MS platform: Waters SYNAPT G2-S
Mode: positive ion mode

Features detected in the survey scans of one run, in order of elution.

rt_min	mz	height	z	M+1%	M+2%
8.94	503.208	4.9e2	-	-	-
8.94	878.640	4.8e2	-	-	-
8.94	531.255	4.6e2	-	-	-
8.94	334.339	4.1e2	-	-	-
8.94	619.310	3.8e2	-	-	-
8.94	270.105	3.6e2	-	-	-
8.95	790.586	1.4e3	1	30	-
8.95	547.231	1.3e3	-	-	-
8.95	133.064	7.0e2	-	-	-
8.95	512.378	6.2e2	-	-	-
8.95	503.203	5.9e2	-	-	-
8.95	563.207	5.6e2	-	-	-
8.95	355.131	4.4e2	-	-	-
8.95	622.453	4.3e2	-	-	-
8.95	508.386	3.7e2	-	-	-
8.97	311.256	6.2e3	1	20	-
8.97	636.469	1.4e3	1	31	-
8.97	680.493	1.2e3	1	48	-
8.97	747.563	7.3e2	-	-	-
8.97	553.372	5.7e2	-	-	-
8.97	510.398	5.5e2	1	44	-
8.97	307.264	5.3e2	-	-	-
8.99	702.537	2.9e3	1	39	-
8.99	467.205	7.5e2	-	-	-
8.99	592.442	6.3e2	-	-	-
8.99	968.482	6.3e2	-	-	-
8.99	339.157	5.9e2	-	-	-
8.99	445.225	5.4e2	-	-	-
8.99	575.416	4.5e2	-	-	-
8.99	719.522	4.4e2	-	-	-
8.99	619.443	4.1e2	-	-	-
9.00	658.510	4.2e3	1	26	-
9.00	443.220	8.6e2	-	-	-
9.00	483.179	8.4e2	-	-	-
9.00	578.436	5.0e2	2	73	-
9.00	427.303	4.5e2	-	-	-
9.02	614.485	4.6e3	1	26	-
9.02	256.264	4.6e3	-	-	-
9.02	838.655	5.3e2	-	-	-
9.02	809.613	5.0e2	-	-	-
9.02	371.103	4.6e2	-	-	-
9.02	489.282	4.4e2	-	-	-
9.02	354.285	4.1e2	-	-	-
9.02	429.278	3.8e2	-	-	-
9.02	686.504	3.7e2	-	-	-
9.04	570.457	5.0e3	1	26	-
9.04	509.405	1.1e3	-	-	-
9.04	926.715	3.7e2	-	-	-
9.04	577.444	3.7e2	-	-	-
9.06	421.352	7.2e3	1	29	-
9.06	438.379	4.8e3	1	30	-
9.06	896.463	3.7e3	-	-	-
9.06	171.138	2.9e3	-	-	-
9.06	465.379	2.7e3	-	-	-
9.06	337.235	2.2e3	-	-	-
9.06	333.300	1.8e3	-	-	-
9.06	371.256	1.3e3	-	-	-
9.06	394.352	8.8e2	-	-	-
9.06	415.282	8.3e2	-	-	-
9.06	280.097	6.2e2	-	-	-
9.06	239.149	5.5e2	-	-	-
9.06	351.141	4.7e2	-	-	-
9.06	503.335	3.6e2	-	-	-
9.07	355.283	2.1e3	1	34	-
9.07	437.287	8.1e2	-	-	-
9.07	583.407	6.7e2	1	37	-
9.07	953.733	6.1e2	-	-	-
9.07	453.263	4.3e2	-	-	-
9.07	393.297	3.6e2	-	-	-
9.07	717.505	3.5e2	-	-	-
9.09	270.279	6.1e3	-	-	-
9.09	788.609	1.7e3	1	40	-
9.09	387.136	5.9e2	-	-	-
9.09	402.360	4.8e2	-	-	-
9.09	554.426	4.2e2	-	-	-
9.09	677.476	3.6e2	-	-	-
9.11	397.379	2.6e3	-	-	-
9.11	282.279	1.3e3	-	-	-
9.11	371.162	8.4e2	-	-	-
9.11	236.167	7.9e2	-	-	-
9.11	557.408	5.6e2	-	-	-
9.11	194.118	5.3e2	-	-	-
9.11	824.321	3.8e2	-	-	-
9.11	814.560	3.6e2	-	-	-
9.12	792.590	5.2e3	1	41	17
9.12	814.576	1.5e3	-	-	-
9.12	818.602	1.1e3	1	38	30
9.12	325.212	7.9e2	-	-	-
9.12	638.389	7.7e2	1	47	-
9.12	535.251	7.3e2	-	-	-
9.12	691.515	5.7e2	-	-	-
9.12	952.737	5.2e2	-	-	-
9.12	790.641	4.0e2	-	-	-
9.12	628.551	3.7e2	-	-	-
9.12	383.315	3.7e2	-	-	-
9.12	738.568	3.6e2	-	-	-
9.14	340.393	1.8e3	-	-	-
9.14	952.728	9.8e2	-	-	-
9.14	376.320	8.8e2	-	-	-
9.14	350.254	7.5e2	-	-	-
9.14	539.379	7.2e2	-	-	-
9.14	451.303	6.4e2	-	-	-
9.14	466.376	5.3e2	-	-	-
9.14	399.251	5.0e2	-	-	-
9.14	463.302	4.0e2	-	-	-
9.14	467.278	3.9e2	-	-	-
9.14	418.265	3.9e2	-	-	-
9.14	473.263	3.9e2	-	-	-
9.14	704.547	3.8e2	-	-	-
9.14	479.276	3.7e2	-	-	-
9.14	698.591	3.5e2	-	-	-
9.14	627.432	3.5e2	-	-	-
9.17	908.703	1.5e3	-	-	-
9.17	357.210	1.5e3	-	-	-
9.17	521.381	1.5e3	-	-	-
9.17	591.218	1.2e3	1	50	-
9.17	429.240	8.4e2	-	-	-
9.17	633.507	6.4e2	-	-	-
9.17	839.664	6.3e2	-	-	-
9.17	686.554	6.0e2	-	-	-
9.17	607.454	5.4e2	-	-	-
9.17	738.576	5.2e2	-	-	-
9.17	575.244	5.1e2	-	-	-
9.17	149.024	4.3e2	-	-	-
9.17	494.352	4.1e2	-	-	-
9.17	422.349	4.1e2	-	-	-
9.17	469.329	4.1e2	-	-	-
9.17	811.585	3.8e2	-	-	-
9.17	311.295	3.8e2	-	-	-
9.17	155.011	3.7e2	-	-	-
9.19	325.271	3.4e3	-	-	-
9.19	892.664	9.4e2	-	-	-
9.19	566.387	7.8e2	-	-	-
9.19	550.423	7.1e2	-	-	-
9.19	823.310	6.3e2	-	-	-
9.19	439.221	6.0e2	-	-	-
9.19	263.237	5.6e2	-	-	-
9.19	457.291	5.2e2	-	-	-
9.19	826.620	4.8e2	-	-	-
9.19	438.382	4.2e2	-	-	-
9.20	832.595	7.9e2	1	81	-
9.20	575.103	7.4e2	-	-	-
9.20	882.686	5.4e2	-	-	-
9.20	876.624	5.2e2	-	-	-
9.20	813.598	4.8e2	-	-	-
9.22	788.574	2.1e3	1	37	-
9.22	804.603	2.1e3	-	-	-
9.22	832.602	8.7e2	1	74	-
9.22	424.282	8.4e2	-	-	-
9.22	508.362	5.9e2	-	-	-
9.22	765.474	4.8e2	-	-	-
9.22	885.600	4.5e2	-	-	-
9.22	762.576	4.2e2	-	-	-
9.22	996.762	3.9e2	-	-	-
9.22	419.256	3.6e2	-	-	-
9.24	760.577	3.2e3	-	-	-
9.24	381.276	1.1e3	-	-	-
9.24	838.661	1.0e3	-	-	-
9.24	909.703	9.7e2	-	-	-
9.24	441.322	8.6e2	-	-	-
9.24	946.670	7.1e2	1	93	-
9.24	397.250	6.5e2	-	-	-
9.24	485.346	6.4e2	-	-	-
9.24	776.531	6.2e2	-	-	-
9.24	417.240	4.5e2	-	-	-
9.24	604.409	3.9e2	-	-	-
9.24	573.392	3.8e2	-	-	-
9.24	687.473	3.7e2	-	-	-
9.26	672.526	4.7e3	-	-	-
9.26	716.552	4.0e3	1	38	-
9.26	700.520	2.9e3	1	52	25
9.26	744.546	2.8e3	1	45	-
9.26	902.639	1.7e3	1	52	-
9.26	846.652	1.4e3	1	41	-
9.26	595.443	8.3e2	-	-	-
9.26	617.421	5.6e2	1	57	-
9.26	473.310	5.3e2	-	-	-
9.26	866.683	4.8e2	-	-	-
9.26	399.159	3.8e2	-	-	-
9.26	705.544	3.5e2	-	-	-
9.27	628.500	5.9e3	-	-	-
9.27	656.493	3.5e3	1	32	-
9.27	858.614	3.4e3	1	36	13
9.27	612.468	2.1e3	1	40	-
9.27	283.263	1.8e3	1	23	-
9.27	696.650	1.7e3	1	43	-
9.27	589.372	1.4e3	-	-	-
9.27	568.441	1.3e3	1	30	-
9.27	529.370	1.1e3	-	-	-
9.27	633.398	1.0e3	-	-	-
9.27	677.424	9.9e2	1	26	-
9.27	411.394	8.4e2	-	-	-
9.27	697.651	8.2e2	-	-	-
9.27	721.450	6.2e2	-	-	-
9.27	507.390	6.2e2	-	-	-
9.27	661.450	5.5e2	-	-	-
9.27	529.378	4.8e2	-	-	-
9.27	946.657	4.1e2	-	-	-
9.27	630.445	3.9e2	-	-	-
9.27	717.501	3.7e2	-	-	-
